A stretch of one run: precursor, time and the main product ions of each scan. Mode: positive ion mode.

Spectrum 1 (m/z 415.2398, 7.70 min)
331.218 100
313.208 81
295.197 49
314.211 31
210.977 19
261.138 18
311.049 18
131.006 18
413.317 17
354.879 17
357.844 17
372.877 17
384.878 17
112.991 17
263.064 16
339.234 16
320.908 15
301.132 14
317.221 14
332.229 13
349.241 13
354.246 13
132.991 13
231.076 12
322.211 12
193.058 12
353.873 12
243.007 12

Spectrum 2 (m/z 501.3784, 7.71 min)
501.383 100
363.339 12
107.098 11
305.215 10
354.872 10
443.079 10
249.157 9
328.893 9
388.839 9
409.188 9
219.009 8
363.858 8
483.381 8
291.227 7
372.842 7
499.466 7
334.872 7
348.910 7
414.851 7
436.826 7
274.187 7
135.002 7
226.962 7
358.062 7
363.972 7
394.839 7
399.249 7
322.216 6

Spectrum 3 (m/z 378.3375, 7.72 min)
276.891 100
172.077 76
294.902 68
329.886 52
258.876 49
332.240 47
362.326 47
301.371 44
262.877 43
250.866 42
253.200 42
295.095 42
321.200 42
329.186 42
257.028 41
333.235 40
270.191 39
177.045 38
207.057 37
310.926 37
195.062 36
292.921 36
312.909 36
259.875 35
316.920 35
188.921 34
311.193 33
330.928 33

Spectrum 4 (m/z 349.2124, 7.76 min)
209.084 100
194.915 93
231.034 90
170.962 86
285.183 83
290.908 70
275.160 69
204.101 67
272.939 67
266.903 66
311.871 66
307.894 64
242.914 61
250.941 56
347.191 56
265.196 53
291.112 53
219.130 44
271.196 30

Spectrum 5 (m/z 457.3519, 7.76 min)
457.354 100
343.208 46
343.017 29
313.215 28
161.065 28
265.154 23
336.907 23
257.120 22
308.876 22
351.140 22
146.070 21
295.205 21
302.831 21
332.168 20
365.261 19
377.054 19
161.956 18
123.038 18
349.222 18
321.207 17
356.843 17
441.296 17
316.895 16
349.367 16
319.210 16
152.949 16
175.041 15
287.193 15

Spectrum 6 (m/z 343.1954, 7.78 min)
343.199 100
249.899 94
299.901 92
166.028 83
121.094 72
246.091 72
269.916 72
234.940 69
232.974 68
304.919 67
171.035 64
153.020 63
223.066 63
193.054 62
256.100 62
302.921 62
105.003 59
303.194 59
227.106 56
269.018 55
328.175 53
122.035 51
241.075 49
229.108 47
165.025 45
197.085 45
278.863 44
211.893 41

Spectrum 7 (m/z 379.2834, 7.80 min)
294.908 100
276.891 88
198.939 66
256.878 66
188.924 62
223.161 60
352.873 60
272.062 57
313.200 57
209.074 54
262.874 54
312.197 53
258.887 52
184.070 48
312.916 48
121.098 45
200.030 45
295.198 44
339.216 44
356.892 42
319.188 37
240.926 36
310.908 36
313.916 35
193.091 33
279.878 33
292.904 33
296.898 30

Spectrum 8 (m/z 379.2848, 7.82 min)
312.934 100
338.207 82
319.195 78
337.203 74
315.915 69
123.130 66
312.923 65
360.374 62
320.197 60
330.920 58
177.130 57
294.900 56
123.040 52
233.077 52
290.901 50
319.222 50
219.858 48
338.831 48
130.160 47
316.911 47
337.356 45
315.215 44
274.898 43
312.914 43
263.171 41
278.890 41
314.907 40
358.228 40

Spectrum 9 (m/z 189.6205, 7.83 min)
134.095 100
134.937 57
112.991 56
163.003 54
147.935 50
150.119 50
161.065 50
161.961 50
105.962 45
174.115 39
149.022 38
128.989 37
130.963 34
149.117 34
188.112 32
164.986 26
106.906 26
171.043 18

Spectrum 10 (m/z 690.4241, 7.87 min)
311.297 100
575.488 57
312.301 52
650.792 52
586.767 51
596.774 51
188.101 50
485.189 49
414.904 48
663.793 47
595.287 46
133.085 43
591.719 43
688.393 43
431.803 40
439.250 38
643.759 38
340.291 38
347.298 38
619.427 36
392.209 35
622.403 35
254.285 34
449.355 34
622.755 34
553.249 33
679.378 32
632.788 32

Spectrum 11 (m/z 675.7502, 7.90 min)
616.301 100
221.114 97
546.836 95
119.090 92
373.153 91
254.139 83
166.091 82
276.158 80
493.156 79
673.452 76
229.138 72
606.131 72
619.219 72
543.796 71
186.079 70
311.296 70
312.306 68
322.232 68
372.834 68
553.253 68
618.699 68
611.788 67
372.243 64
588.731 63
672.438 62
155.105 58
561.764 58
580.862 58

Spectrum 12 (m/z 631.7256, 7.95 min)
311.295 100
631.720 79
430.922 69
288.233 66
526.760 62
321.243 61
177.114 56
628.929 56
220.136 50
312.301 50
538.809 46
541.788 46
584.792 46
247.141 45
360.877 43
409.308 43
166.064 43
506.831 43
133.086 42
269.217 41
508.141 40
365.162 39
556.080 39
629.912 37
287.142 36
371.169 36
548.811 35
502.816 34

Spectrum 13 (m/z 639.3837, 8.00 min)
637.309 100
581.244 71
582.250 41
243.143 39
311.164 35
486.852 32
583.222 32
521.488 30
596.794 27
378.873 27
458.898 27
226.953 26
592.034 26
435.882 26
602.769 26
574.753 25
606.410 25
478.852 25
482.829 25
578.868 25
526.783 24
191.075 23
492.790 23
532.784 23
525.204 23
579.836 22
460.383 21
572.822 21

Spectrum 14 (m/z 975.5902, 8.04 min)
659.292 100
660.293 40
339.289 35
340.293 12
661.296 9
343.179 3
677.302 3
341.298 3
662.314 3
653.394 3
659.802 3
678.322 3
272.956 3
656.690 3
659.605 3
663.039 3
794.199 2
852.903 2
470.878 2
597.304 2
658.596 2
700.292 2
334.963 2
335.123 2
337.280 2
339.179 2
543.856 2
679.726 2

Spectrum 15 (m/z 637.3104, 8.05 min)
581.247 100
582.250 59
637.308 47
525.182 36
526.182 36
393.090 30
394.096 17
469.120 17
525.295 12
494.811 10
617.784 10
470.117 10
158.966 9
322.882 9
351.177 9
338.037 8
321.307 8
441.848 8
524.538 8
288.922 8
593.308 7
434.893 7
434.317 7
337.024 6
419.224 6
504.835 6
527.176 6
294.945 6

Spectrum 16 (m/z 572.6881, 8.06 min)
572.685 100
321.250 99
405.781 89
434.877 88
473.261 81
311.298 79
493.254 76
540.344 75
226.951 72
366.887 72
510.804 69
517.270 69
264.270 68
312.303 65
570.272 65
419.718 64
524.068 64
203.053 62
442.300 62
437.177 61
453.215 60
438.866 58
549.781 58
414.851 53
423.866 53
337.203 51
448.305 50
456.841 49

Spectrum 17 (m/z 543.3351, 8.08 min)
498.497 100
507.498 76
451.499 72
540.857 58
311.298 56
508.012 52
543.341 48
424.483 47
459.849 45
489.477 44
481.488 42
226.953 40
242.926 39
259.192 39
440.385 39
480.999 38
367.226 37
437.196 34
473.157 34
480.481 34
524.802 34
181.061 33
209.075 33
443.997 33
321.207 31
414.892 30
460.844 30
312.294 30

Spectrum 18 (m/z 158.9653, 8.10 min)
145.076 100
97.971 40
135.048 35
115.970 33
116.111 4

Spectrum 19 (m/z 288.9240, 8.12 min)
202.994 100
176.069 95
204.921 95
251.926 93
220.943 90
204.889 70
140.958 69
222.912 67
166.971 66
287.169 66
260.007 64
268.062 64
287.122 64
175.067 59
173.058 58
231.936 58
240.911 56
267.151 42

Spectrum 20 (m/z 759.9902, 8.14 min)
184.075 100
596.701 46
243.152 36
726.711 35
691.210 34
554.874 33
679.731 32
719.492 32
490.790 31
702.716 29
757.537 29
670.795 28
248.156 27
659.257 26
704.047 25
708.765 25
414.272 25
582.806 25
598.842 25
161.204 24
552.640 24
627.532 24
701.767 24
669.708 24
714.775 23
756.530 23
728.563 22
311.302 21

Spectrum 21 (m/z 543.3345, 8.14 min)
480.475 100
360.892 86
543.337 61
353.277 58
480.997 51
376.876 50
200.949 50
516.085 49
424.495 44
410.848 42
440.936 42
496.858 42
498.499 42
507.503 42
485.246 41
445.205 39
346.235 37
531.260 36
405.172 35
451.498 35
507.970 35
428.904 34
277.104 32
433.380 32
452.843 32
461.173 32
411.845 31
485.194 30

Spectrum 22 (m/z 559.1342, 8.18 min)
301.211 100
559.134 85
221.947 30
424.793 28
107.971 27
288.921 27
525.007 26
541.293 24
442.982 23
161.025 23
308.897 23
313.200 22
330.886 22
520.435 22
480.973 21
537.157 20
220.946 19
464.821 19
480.287 19
177.040 18
403.191 18
447.413 18
226.950 18
450.816 17
494.766 17
302.218 17
380.870 17
381.302 16

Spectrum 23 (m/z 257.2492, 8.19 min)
175.063 100
113.981 67
176.944 57
188.077 56
222.929 54
93.071 53
140.925 51
116.928 49
248.950 46
252.954 46
134.951 42
147.070 42
182.919 41
198.920 41
236.945 37
158.929 32
175.143 30
200.926 30
186.060 29
202.084 28
232.060 20
188.981 17
215.121 11

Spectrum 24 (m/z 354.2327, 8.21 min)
313.210 100
331.216 60
295.201 52
258.882 33
200.929 29
246.069 26
296.206 26
222.902 25
272.887 24
280.207 22
216.935 20
332.218 20
203.093 19
314.209 19
333.231 19
352.211 19
202.920 18
277.893 18
277.151 17
203.167 14
294.910 14
313.775 11
338.860 11
100.068 9
223.238 8
342.317 7
269.913 6

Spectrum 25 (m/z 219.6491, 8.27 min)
131.002 100
100.988 51
149.014 47
112.991 44
137.140 31
171.119 31
161.973 30
184.957 26
98.972 23
167.020 21
147.106 21
132.006 19
154.939 14
199.996 13
187.057 5

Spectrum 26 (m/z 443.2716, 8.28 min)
341.237 100
359.250 65
323.229 63
342.245 30
324.228 21
360.252 15
177.008 15
112.997 12
441.323 12
90.975 12
131.002 10
378.269 10
176.066 10
191.058 10
373.261 10
169.011 10
261.089 10
237.120 9
299.711 9
289.179 8
312.296 8
299.205 8
186.930 8
223.096 8
422.912 8
343.205 8
343.251 8
107.962 7

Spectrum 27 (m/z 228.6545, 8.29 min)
109.101 100
131.004 50
212.929 48
144.059 45
149.012 43
216.870 43
212.137 39
95.089 37
167.025 36
167.112 36
199.066 34
105.951 29
223.099 20

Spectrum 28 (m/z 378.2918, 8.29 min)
112.028 100
245.157 67
312.919 41
223.052 35
342.242 25
131.007 24
149.019 23
341.233 19
114.024 19
225.059 18
142.062 17
224.058 16
330.921 16
135.002 15
321.212 15
229.026 15
320.259 15
247.153 15
331.222 15
376.347 15
264.296 14
276.889 13
238.086 13
359.244 13
185.008 13
296.193 13
342.353 13
339.201 12

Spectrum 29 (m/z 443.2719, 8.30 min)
341.240 100
359.247 75
323.228 40
360.255 35
343.201 22
390.827 22
382.254 21
95.089 21
325.254 21
295.177 20
163.148 20
193.113 20
324.230 20
343.253 20
380.253 20
307.060 19
314.879 19
97.100 18
123.080 18
328.240 18
342.239 18
345.228 18
263.126 18
364.151 18
377.271 18
417.202 17
437.824 16
349.270 16

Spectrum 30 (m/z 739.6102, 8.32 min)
381.303 100
382.304 51
184.072 31
504.755 29
364.215 22
402.875 19
408.306 18
262.926 18
539.784 17
327.238 17
601.538 17
643.537 17
125.001 17
184.105 17
383.313 16
736.449 16
681.470 16
158.971 15
186.073 15
387.905 15
399.276 15
378.292 15
475.793 15
351.181 14
580.061 14
736.568 14
345.217 14
330.928 13

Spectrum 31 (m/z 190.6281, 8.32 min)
149.121 100
134.097 52
128.066 46
108.911 42
162.128 36
146.089 35
135.090 34
161.106 34
107.089 33
160.098 31
174.988 27
121.963 26

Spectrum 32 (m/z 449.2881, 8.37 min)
381.298 100
90.979 49
365.725 29
158.966 27
323.222 27
289.254 26
382.303 26
383.302 24
239.076 23
360.748 23
342.239 23
341.239 22
368.237 22
329.245 22
330.244 21
289.183 21
345.235 21
447.349 21
317.204 20
318.858 20
327.231 20
302.893 20
360.268 20
285.170 19
363.252 18
401.243 18
447.185 18
365.257 18

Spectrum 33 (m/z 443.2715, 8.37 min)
341.236 100
359.249 85
323.226 55
342.240 23
324.230 18
360.256 15
377.261 9
343.239 8
325.235 7
345.235 7
109.104 6
112.992 6
116.055 6
341.299 6
363.251 6
177.012 6
245.121 6
304.874 6
323.384 6
359.755 6
397.279 6
441.315 6
155.031 6
225.086 6
283.116 5
323.172 5
137.018 5
297.140 5

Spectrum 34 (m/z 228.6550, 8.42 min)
131.004 100
112.992 34
98.976 33
138.941 28
186.109 26
143.000 25
190.047 24
227.130 24
185.108 19
111.116 17
160.924 17
149.007 14
73.989 3

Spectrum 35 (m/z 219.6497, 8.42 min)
131.003 100
112.991 36
135.000 27
149.011 26
202.067 16
110.103 16
98.976 13
167.027 13
95.085 13
158.011 12
117.018 11
133.106 11
185.035 10
100.992 9
167.213 5

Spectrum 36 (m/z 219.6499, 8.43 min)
131.002 100
112.993 43
149.012 37
98.975 33
100.990 16
115.024 15
111.116 14
134.993 14
136.935 14
133.032 13
101.992 13
172.028 12
212.926 12
132.005 11
143.923 11
133.007 11
109.101 10
167.027 10
216.132 10
131.912 9
119.116 8
143.884 7
175.025 5
131.043 3
99.047 3

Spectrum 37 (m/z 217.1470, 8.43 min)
131.004 100
149.013 62
174.972 42
167.027 38
98.979 35
113.996 34
127.151 25
123.115 24
158.988 23
156.967 19
150.022 18

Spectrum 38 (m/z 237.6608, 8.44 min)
131.002 100
149.011 15
100.989 14
107.960 13
98.976 11
167.022 11
95.085 10
193.130 10
112.993 9
187.025 9
109.103 9
142.009 9
153.168 9
99.986 7
201.787 6
202.840 6
202.954 3
103.957 2
201.946 2

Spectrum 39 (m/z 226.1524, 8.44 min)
131.002 100
165.099 54
112.049 51
144.001 51
156.093 51
179.079 49
183.091 49
166.056 47
142.159 41
210.115 41
118.985 41
166.169 41
167.068 38
185.211 36
149.009 32
143.834 31
101.946 26
167.947 22
115.961 20

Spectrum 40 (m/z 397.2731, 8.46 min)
359.254 100
341.242 78
130.999 70
323.222 68
112.025 65
121.035 59
375.309 54
322.983 53
191.022 49
211.972 48
149.017 47
299.022 47
353.164 45
223.053 44
175.030 43
371.913 43
109.101 41
185.013 39
320.195 39
299.205 39
262.916 37
328.236 36
251.099 35
218.947 34
245.280 33
184.073 32
331.218 32
302.893 31

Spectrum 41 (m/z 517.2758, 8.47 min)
381.301 100
386.840 56
391.299 53
194.940 47
478.244 47
226.951 45
365.188 45
135.007 41
90.979 40
243.131 40
334.890 40
515.380 40
339.869 39
137.019 37
323.233 35
461.318 35
385.238 34
484.269 32
361.263 31
175.041 30
353.168 29
382.305 29
454.844 29
317.221 28
338.952 28
141.024 27
477.170 27
400.845 26

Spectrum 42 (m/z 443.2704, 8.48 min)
341.237 100
359.248 64
323.227 48
360.253 47
255.129 29
107.011 29
416.389 28
238.941 26
399.801 24
342.235 24
177.012 24
218.950 23
325.222 21
345.232 21
177.048 21
323.122 21
378.276 21
441.363 21
310.894 20
161.000 18
428.286 18
112.999 18
161.030 17
324.240 17
353.853 17
137.019 17
256.986 17
377.267 16

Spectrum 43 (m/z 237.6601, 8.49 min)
130.999 100
100.980 43
176.926 42
93.067 37
98.978 34
139.030 31
223.140 30
149.012 29
119.003 27
113.001 25
167.014 19
196.946 15

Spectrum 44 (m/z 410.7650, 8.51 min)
343.202 100
344.202 59
185.089 54
332.213 48
321.216 46
140.958 45
385.053 45
361.201 42
96.087 40
136.010 40
338.209 40
179.111 38
398.100 38
296.893 37
337.093 37
337.228 37
331.225 35
333.238 35
301.151 34
180.138 33
257.066 33
343.374 33
313.209 32
319.192 32
357.219 32
295.188 32
339.231 32
125.001 31

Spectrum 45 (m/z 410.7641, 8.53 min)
343.193 100
140.963 63
295.194 60
323.237 52
362.209 46
251.102 42
318.854 42
382.784 41
179.071 40
181.021 40
238.120 38
330.885 37
334.209 37
344.197 36
223.107 35
197.083 34
231.097 34
230.919 33
272.926 32
331.214 32
123.082 31
291.166 31
312.915 31
334.872 31
184.067 30
337.203 30
154.049 30
361.206 30

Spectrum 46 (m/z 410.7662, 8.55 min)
343.197 100
344.202 29
147.007 28
173.074 23
292.904 22
146.983 20
265.277 20
337.206 19
301.147 19
365.124 19
339.212 18
334.872 18
295.150 18
184.067 17
104.106 16
185.084 16
211.097 16
335.232 16
357.230 16
227.064 16
184.040 16
299.160 16
181.050 15
361.205 15
352.734 15
226.959 15
339.242 14
343.407 14

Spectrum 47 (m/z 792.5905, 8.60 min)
184.073 100
605.545 55
390.229 43
792.588 42
790.524 40
543.671 39
737.530 38
606.563 36
437.183 35
685.190 34
256.291 33
370.877 33
590.780 33
735.523 33
385.260 33
578.538 32
267.269 32
418.855 31
501.861 31
736.558 31
431.249 30
653.553 30
315.155 29
588.552 29
649.528 29
789.584 28
506.571 27
600.528 27

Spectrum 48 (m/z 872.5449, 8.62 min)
804.552 100
806.545 39
805.563 38
184.073 35
614.296 33
817.668 30
621.491 28
824.546 28
369.177 27
528.868 27
267.160 26
305.910 26
802.792 25
381.301 25
746.518 24
675.261 23
739.563 23
870.575 22
727.672 22
450.305 21
411.267 21
688.173 21
799.137 21
580.804 20
361.195 19
695.743 19
802.217 19
676.280 18

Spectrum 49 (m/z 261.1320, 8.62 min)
175.062 100
214.917 35
112.999 30
177.071 28
189.076 26
188.072 25
247.135 25
149.019 25
259.119 24
147.084 24
231.939 22
128.001 20
146.058 20
147.062 19
205.129 19
131.004 16
182.975 10

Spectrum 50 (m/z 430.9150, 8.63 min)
158.964 100
198.090 49
295.201 49
322.872 42
269.089 41
121.061 40
357.245 40
147.116 39
252.270 39
327.199 39
112.087 36
180.955 33
284.877 32
278.903 31
319.199 31
311.294 30
414.365 30
332.933 30
293.207 29
159.971 28
312.299 28
426.842 23
228.909 17
323.190 7

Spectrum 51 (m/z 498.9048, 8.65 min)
226.953 100
227.954 28
267.014 26
371.855 21
381.294 21
443.250 19
478.331 19
334.879 19
473.845 19
452.292 18
296.910 18
497.217 17
369.870 16
449.220 16
184.073 16
294.945 16
385.870 16
322.861 16
397.263 16
158.964 15
248.143 15
457.334 15
114.866 15
408.238 15
441.229 15
365.204 15
496.454 14
496.543 14

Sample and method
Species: Homo sapiens
Instrument: maXis
Study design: Mucus samples from cystic fibrosis patients (paired lung and sinus), non-CF sinusitis patients and healthy controls were profiled by LC-MS/MS. The design allows comparing sample site (lung vs sinus) within patients.
Preparation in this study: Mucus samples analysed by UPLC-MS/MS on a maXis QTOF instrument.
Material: sinus mucus
Project: CF sinusitis samples
